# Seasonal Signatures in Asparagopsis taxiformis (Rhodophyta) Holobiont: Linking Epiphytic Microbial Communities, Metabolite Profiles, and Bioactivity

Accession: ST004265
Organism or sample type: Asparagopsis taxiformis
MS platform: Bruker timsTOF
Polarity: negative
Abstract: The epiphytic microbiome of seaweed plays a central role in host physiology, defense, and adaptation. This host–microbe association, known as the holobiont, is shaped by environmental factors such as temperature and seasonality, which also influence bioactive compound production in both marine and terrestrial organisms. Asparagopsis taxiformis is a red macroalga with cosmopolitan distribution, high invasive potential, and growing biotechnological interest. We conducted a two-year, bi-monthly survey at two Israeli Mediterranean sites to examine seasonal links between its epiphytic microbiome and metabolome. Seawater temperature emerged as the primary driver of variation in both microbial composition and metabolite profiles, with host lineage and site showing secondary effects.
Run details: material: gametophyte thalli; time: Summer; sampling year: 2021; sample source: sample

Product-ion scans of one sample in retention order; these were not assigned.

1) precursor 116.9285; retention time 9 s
top [over 50%]: 100.9273,116.9279

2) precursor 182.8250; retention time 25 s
top [over 50%]: 182.8246
high [20 to 50%]: 124.9939

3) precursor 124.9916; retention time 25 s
top [over 50%]: 124.9917

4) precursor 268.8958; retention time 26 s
top [over 50%]: 126.9050

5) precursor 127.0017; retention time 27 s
top [over 50%]: 126.9051

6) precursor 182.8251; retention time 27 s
top [over 50%]: 124.9912,182.8253

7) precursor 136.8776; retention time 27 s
top [over 50%]: 136.8773

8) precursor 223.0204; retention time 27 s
top [over 50%]: 141.0174
high [20 to 50%]: 126.9059
mid [5 to 20%]: 138.8742,140.8734,148.0423

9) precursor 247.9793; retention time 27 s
top [over 50%]: 126.9042
high [20 to 50%]: 109.9989,120.9079,136.8781

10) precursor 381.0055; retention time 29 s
top [over 50%]: 126.9051

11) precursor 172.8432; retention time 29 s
top [over 50%]: 128.8947,172.8439
mid [5 to 20%]: 126.9019,139.8751

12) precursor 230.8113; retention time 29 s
top [over 50%]: 126.9047
high [20 to 50%]: 230.8105

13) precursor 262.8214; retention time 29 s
top [over 50%]: 126.9051,218.8314
mid [5 to 20%]: 220.8295

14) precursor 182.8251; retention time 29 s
top [over 50%]: 182.8253
high [20 to 50%]: 124.9905

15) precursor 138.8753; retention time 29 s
top [over 50%]: 138.8760

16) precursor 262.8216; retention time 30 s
top [over 50%]: 126.9050,218.8314
mid [5 to 20%]: 220.8296

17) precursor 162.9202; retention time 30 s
top [over 50%]: 134.0470

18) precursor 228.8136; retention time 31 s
top [over 50%]: 126.9051
high [20 to 50%]: 228.8135
mid [5 to 20%]: 124.9914,125.9980
low [up to 5%]: 106.0303,211.1357

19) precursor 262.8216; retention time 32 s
top [over 50%]: 126.9051,218.8315
mid [5 to 20%]: 220.8295

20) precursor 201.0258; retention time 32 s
top [over 50%]: 121.0316,125.0238,157.0329

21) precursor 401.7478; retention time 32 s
top [over 50%]: 126.9052
high [20 to 50%]: 149.9866,172.8431
mid [5 to 20%]: 138.8733,139.0022,145.0428,170.8461,182.8256,228.8095,250.7531

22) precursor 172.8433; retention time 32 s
top [over 50%]: 128.8935,172.8427

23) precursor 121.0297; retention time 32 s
top [over 50%]: 121.0298

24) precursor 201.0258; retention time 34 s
top [over 50%]: 157.0361
high [20 to 50%]: 159.0137

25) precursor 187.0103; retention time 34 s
top [over 50%]: 126.9054,143.0198
high [20 to 50%]: 141.0056

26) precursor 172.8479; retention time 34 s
top [over 50%]: 128.8930,172.8449

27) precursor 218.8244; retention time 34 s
top [over 50%]: 174.8412
high [20 to 50%]: 126.9050
mid [5 to 20%]: 172.8439

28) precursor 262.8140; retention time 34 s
top [over 50%]: 126.9052,218.8313
mid [5 to 20%]: 220.8304

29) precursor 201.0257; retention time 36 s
top [over 50%]: 157.0367
high [20 to 50%]: 113.0439
mid [5 to 20%]: 158.0377,174.9927

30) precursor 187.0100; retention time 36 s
top [over 50%]: 126.9055,141.0041
high [20 to 50%]: 143.0193

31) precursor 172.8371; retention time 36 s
top [over 50%]: 128.8939

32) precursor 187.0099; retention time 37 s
top [over 50%]: 126.9046
high [20 to 50%]: 115.0253,141.0033,143.0208

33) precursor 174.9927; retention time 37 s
top [over 50%]: 130.8905

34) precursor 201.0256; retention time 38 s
top [over 50%]: 157.0359
high [20 to 50%]: 113.0465,158.0412

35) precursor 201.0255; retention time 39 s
top [over 50%]: 157.0356
high [20 to 50%]: 113.0480

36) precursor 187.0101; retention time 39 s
top [over 50%]: 126.9035,141.0046,159.0143

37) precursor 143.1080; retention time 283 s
top [over 50%]: 143.1090

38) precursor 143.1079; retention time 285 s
top [over 50%]: 115.0423

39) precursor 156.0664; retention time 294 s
top [over 50%]: 116.9516

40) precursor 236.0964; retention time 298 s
top [over 50%]: 126.1283

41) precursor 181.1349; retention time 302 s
top [over 50%]: 118.9510

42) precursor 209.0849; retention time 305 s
top [over 50%]: 209.1074

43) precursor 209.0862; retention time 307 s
top [over 50%]: 209.0887

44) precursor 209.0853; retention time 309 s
top [over 50%]: 209.0863

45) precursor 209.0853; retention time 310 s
top [over 50%]: 209.0873

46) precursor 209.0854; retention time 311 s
top [over 50%]: 209.0863

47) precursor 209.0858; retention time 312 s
top [over 50%]: 209.0872

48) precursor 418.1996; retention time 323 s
top [over 50%]: 190.0969,199.0999,418.2048
high [20 to 50%]: 139.0495,257.1247,310.1337,376.1531

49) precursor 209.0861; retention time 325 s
top [over 50%]: 209.0869

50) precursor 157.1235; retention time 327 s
top [over 50%]: 116.9502,157.1239

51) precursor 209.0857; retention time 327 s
top [over 50%]: 209.0839

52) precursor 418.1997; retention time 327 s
top [over 50%]: 418.2033
high [20 to 50%]: 126.9041,163.0885,186.0645,190.0968,201.1183,231.9992,310.1321

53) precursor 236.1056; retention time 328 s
top [over 50%]: 192.1149

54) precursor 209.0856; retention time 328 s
top [over 50%]: 209.0856

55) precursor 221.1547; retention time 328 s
top [over 50%]: 221.1522
high [20 to 50%]: 220.1480,220.8229

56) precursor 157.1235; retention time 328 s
top [over 50%]: 157.1236

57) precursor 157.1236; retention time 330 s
top [over 50%]: 157.1234

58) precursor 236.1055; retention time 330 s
top [over 50%]: 192.1156

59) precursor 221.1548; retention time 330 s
top [over 50%]: 220.1463,221.1548

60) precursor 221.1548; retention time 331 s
top [over 50%]: 221.1552
high [20 to 50%]: 205.1231

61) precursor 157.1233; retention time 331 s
top [over 50%]: 116.9507,157.1243

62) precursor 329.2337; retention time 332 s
top [over 50%]: 329.2354
high [20 to 50%]: 201.1122
mid [5 to 20%]: 267.1679,311.2221,312.2231

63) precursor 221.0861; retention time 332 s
top [over 50%]: 156.9393

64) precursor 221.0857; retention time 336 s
top [over 50%]: 221.1548

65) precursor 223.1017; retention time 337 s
top [over 50%]: 223.1017
mid [5 to 20%]: 198.9385

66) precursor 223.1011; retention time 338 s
top [over 50%]: 223.1017

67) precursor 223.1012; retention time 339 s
top [over 50%]: 223.1000
mid [5 to 20%]: 156.9440

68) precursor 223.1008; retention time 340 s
top [over 50%]: 223.0991
high [20 to 50%]: 223.0849

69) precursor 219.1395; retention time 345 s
top [over 50%]: 219.1380

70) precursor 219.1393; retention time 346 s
top [over 50%]: 219.1397

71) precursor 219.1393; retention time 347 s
top [over 50%]: 219.1402

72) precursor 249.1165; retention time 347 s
top [over 50%]: 249.1198

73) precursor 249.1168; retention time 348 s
top [over 50%]: 249.1160

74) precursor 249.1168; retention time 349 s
top [over 50%]: 249.1177

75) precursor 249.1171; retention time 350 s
top [over 50%]: 126.9073,148.0558,206.1223

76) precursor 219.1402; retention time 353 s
top [over 50%]: 219.1397

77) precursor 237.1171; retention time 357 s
top [over 50%]: 237.1152

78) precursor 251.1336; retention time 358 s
top [over 50%]: 188.9388,251.1359

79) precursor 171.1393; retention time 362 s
top [over 50%]: 171.1384

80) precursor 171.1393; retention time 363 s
top [over 50%]: 171.1401

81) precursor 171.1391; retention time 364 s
top [over 50%]: 171.1374

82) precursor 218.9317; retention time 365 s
top [over 50%]: 126.9046

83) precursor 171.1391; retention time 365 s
top [over 50%]: 171.1374

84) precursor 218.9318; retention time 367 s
top [over 50%]: 126.9048
high [20 to 50%]: 218.9322

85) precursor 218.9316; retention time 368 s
top [over 50%]: 126.9049
mid [5 to 20%]: 218.9322

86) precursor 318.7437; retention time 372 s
top [over 50%]: 126.9040

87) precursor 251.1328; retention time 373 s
top [over 50%]: 251.1320

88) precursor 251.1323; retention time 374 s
top [over 50%]: 251.1312
high [20 to 50%]: 206.1540

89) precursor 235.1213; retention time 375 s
top [over 50%]: 177.0914

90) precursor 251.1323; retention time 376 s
top [over 50%]: 251.1320
high [20 to 50%]: 206.9493

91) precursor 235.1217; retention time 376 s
top [over 50%]: 177.0929,235.1215

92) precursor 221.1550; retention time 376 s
top [over 50%]: 221.1546

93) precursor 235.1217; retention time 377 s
top [over 50%]: 177.0901,190.0972,218.0963

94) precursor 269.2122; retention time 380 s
top [over 50%]: 155.1072,252.2048,269.2142

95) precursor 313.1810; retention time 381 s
top [over 50%]: 313.1806
high [20 to 50%]: 171.1041,173.0015,185.1155,269.1911

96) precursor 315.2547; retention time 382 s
top [over 50%]: 315.2523
mid [5 to 20%]: 269.2060,313.2364

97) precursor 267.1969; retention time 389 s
top [over 50%]: 127.1131,267.1944

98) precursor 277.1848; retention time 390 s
top [over 50%]: 205.1615,277.1813

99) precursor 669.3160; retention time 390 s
top [over 50%]: 126.9049,669.3121
high [20 to 50%]: 254.1011,264.0720

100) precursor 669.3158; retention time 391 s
top [over 50%]: 669.3176
high [20 to 50%]: 126.9051
mid [5 to 20%]: 116.9294
